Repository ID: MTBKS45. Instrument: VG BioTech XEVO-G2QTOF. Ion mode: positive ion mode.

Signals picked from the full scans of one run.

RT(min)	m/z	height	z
12.33	139.124	7.4e2	-
12.33	612.185	5.4e2	-
12.33	149.024	3.4e2	-
12.33	611.187	7.3e2	-
12.34	85.078	5.4e2	-
12.34	158.100	3.9e2	-
12.34	170.097	5.1e2	-
12.34	613.190	4.0e2	-
12.34	251.184	3.6e2	-
12.35	215.126	3.9e2	1
12.35	338.350	3.5e2	-
12.35	391.283	3.2e2	-
12.35	85.076	3.4e2	-
12.35	279.094	5.4e2	-
12.35	182.193	4.5e2	-
12.36	382.320	3.3e2	-
12.36	174.130	4.1e2	-
12.36	279.100	3.6e2	-
12.36	102.093	4.5e2	-
12.36	130.162	3.5e2	-
12.38	382.316	4.2e2	-
12.38	251.188	3.3e2	-
12.39	147.932	5.5e2	-
12.39	338.337	5.1e2	-
12.39	146.981	7.0e2	-
12.40	149.934	5.0e2	-
12.40	190.957	4.9e2	-
12.40	114.092	3.3e2	-
12.41	259.151	4.0e2	-
12.41	103.132	5.1e2	-
12.41	215.127	6.8e2	-
12.42	331.208	3.4e2	-
12.42	338.347	4.7e2	-
12.42	158.097	7.1e2	-
12.42	245.116	3.3e2	-
12.43	149.023	3.5e2	-
12.43	182.191	4.3e2	-
12.44	338.343	5.1e2	1
12.45	279.094	7.1e2	-
12.45	188.960	5.2e2	-
12.45	382.319	3.5e2	-
12.45	149.027	3.4e2	-
12.46	190.960	6.0e2	-
12.46	182.189	4.1e2	-
12.48	215.126	6.5e2	-
12.48	207.161	5.7e2	-
12.48	110.020	4.5e2	-
12.48	130.159	4.2e2	-
12.49	257.137	3.3e2	-
12.49	174.128	3.6e2	-
12.49	85.077	6.4e2	-
12.50	149.932	5.2e2	-
12.50	158.098	5.2e2	-
12.50	188.959	5.0e2	-
12.50	259.153	4.3e2	-
12.50	279.093	5.8e2	-
12.52	174.130	4.1e2	-
12.54	187.128	3.3e2	-
12.55	171.150	7.0e2	-
12.55	188.960	5.5e2	-
12.55	190.957	4.8e2	-
12.55	217.106	3.3e2	-
12.55	207.161	6.3e2	-
12.55	301.163	3.2e2	-
12.56	147.932	5.8e2	-
12.56	251.187	4.0e2	-
12.57	236.030	5.6e2	-
12.58	234.015	6.7e2	-
12.58	449.360	3.5e2	-
12.58	192.986	3.7e2	-
12.58	187.130	3.4e2	-
12.59	200.203	5.2e2	-
12.59	207.162	4.3e2	-
12.59	349.178	3.6e2	-
12.59	111.092	3.6e2	-
12.59	427.382	6.9e2	-
12.59	290.076	4.2e2	-
12.60	206.020	4.9e2	-
12.60	200.202	4.2e2	-
12.60	279.095	6.0e2	-
12.60	238.025	4.0e2	-
12.60	186.149	3.7e2	-
12.61	205.042	4.6e2	-
12.61	170.098	3.5e2	-
12.63	85.077	5.9e2	-
12.64	158.096	5.4e2	-
12.65	588.394	3.5e2	-
12.65	101.069	4.7e2	-
12.65	99.093	5.0e2	-
12.66	273.170	4.0e2	-
12.67	273.167	4.2e2	-
12.67	171.150	3.7e2	-
12.68	60.045	5.7e2	-
12.68	147.985	3.4e2	-
12.69	171.153	3.6e2	-
12.69	158.100	5.2e2	-
12.69	85.078	5.1e2	-
12.70	188.958	3.8e2	-
12.70	190.957	3.5e2	-
12.70	236.029	3.2e2	-
12.71	750.525	4.2e2	-
12.71	149.933	3.3e2	-
12.71	338.341	3.6e2	-
12.72	204.022	3.2e2	-
12.72	234.016	3.5e2	-
12.72	147.929	3.2e2	-
12.72	149.929	4.7e2	-
12.73	139.123	5.5e2	-
12.73	359.237	3.9e2	-
12.73	170.097	3.6e2	-
12.73	234.014	4.1e2	-
12.73	251.188	3.2e2	-
12.74	382.318	3.3e2	-
12.74	147.934	5.2e2	-
12.74	124.088	3.7e2	-
12.74	207.160	3.9e2	-
12.74	338.342	4.0e2	1
12.74	359.242	3.2e2	-
12.75	252.219	3.8e2	-
12.75	171.151	3.6e2	-
12.75	259.154	3.9e2	-
12.75	204.020	3.2e2	-
12.75	147.985	3.7e2	-
12.76	257.137	4.3e2	-
12.76	243.124	3.8e2	-
12.76	315.178	4.2e2	-
12.76	213.110	3.5e2	-
12.76	359.247	3.8e2	-
12.76	382.318	3.2e2	-
12.76	279.098	6.2e2	-
12.76	190.959	4.7e2	-
12.76	301.162	5.1e2	-
12.77	99.093	5.2e2	-
12.77	243.120	4.3e2	-
12.77	331.207	3.9e2	-
12.77	173.080	3.2e2	-
12.77	149.932	3.7e2	-
12.77	251.186	4.1e2	-
12.77	105.955	6.8e2	-
12.77	204.018	4.1e2	-
12.78	113.520	7.5e2	-
12.78	226.012	6.9e2	-
12.78	217.997	6.9e2	-
12.78	132.035	5.0e2	-
12.78	960.573	4.3e2	-
12.78	180.008	7.2e2	1
12.78	217.106	6.3e2	-
12.78	490.825	5.1e2	-
12.78	127.527	4.1e2	-
12.78	190.002	3.3e2	-
12.78	121.040	6.1e2	-
12.78	490.816	5.7e2	-
12.78	483.241	5.6e2	2
12.78	747.514	3.8e2	-
12.78	381.079	3.3e2	-
12.78	382.924	3.2e2	-
12.79	613.491	6.1e2	-
12.79	345.922	5.7e2	-
12.79	221.993	4.4e2	-
12.79	803.429	4.0e2	1
12.79	179.996	6.6e2	-
12.79	258.914	6.0e2	-
12.79	220.541	5.1e2	-
12.79	330.896	4.7e2	-
12.79	200.025	4.7e2	-
12.79	646.300	4.6e2	-
12.79	180.968	3.5e2	-
12.79	335.155	5.7e2	-
12.79	274.899	5.7e2	-
12.79	551.504	5.3e2	-
12.79	473.163	4.1e2	-
12.79	498.762	3.7e2	-
12.79	191.023	3.3e2	-
12.79	161.969	3.3e2	-
12.79	484.243	3.3e2	-
12.79	274.902	5.5e2	-
12.79	292.891	4.4e2	-
12.79	290.891	3.8e2	-
12.79	431.185	3.8e2	-
12.79	176.953	3.3e2	-
12.79	288.897	7.3e2	-
12.79	252.860	7.1e2	-
12.79	158.990	6.7e2	-
12.79	151.036	6.0e2	-
12.79	110.009	4.9e2	-
12.79	576.498	4.9e2	-
12.79	483.249	4.9e2	-
12.79	297.880	4.3e2	-
12.79	486.273	4.2e2	-
12.79	274.908	3.3e2	-
12.80	486.265	5.8e2	-
12.80	202.999	4.9e2	-
12.80	315.934	3.9e2	-
12.80	265.894	6.3e2	-
12.80	239.239	6.3e2	-
12.80	165.990	5.2e2	-
12.80	218.000	5.1e2	-
12.80	93.505	4.3e2	-
12.80	98.957	3.9e2	-
12.80	306.921	3.8e2	-
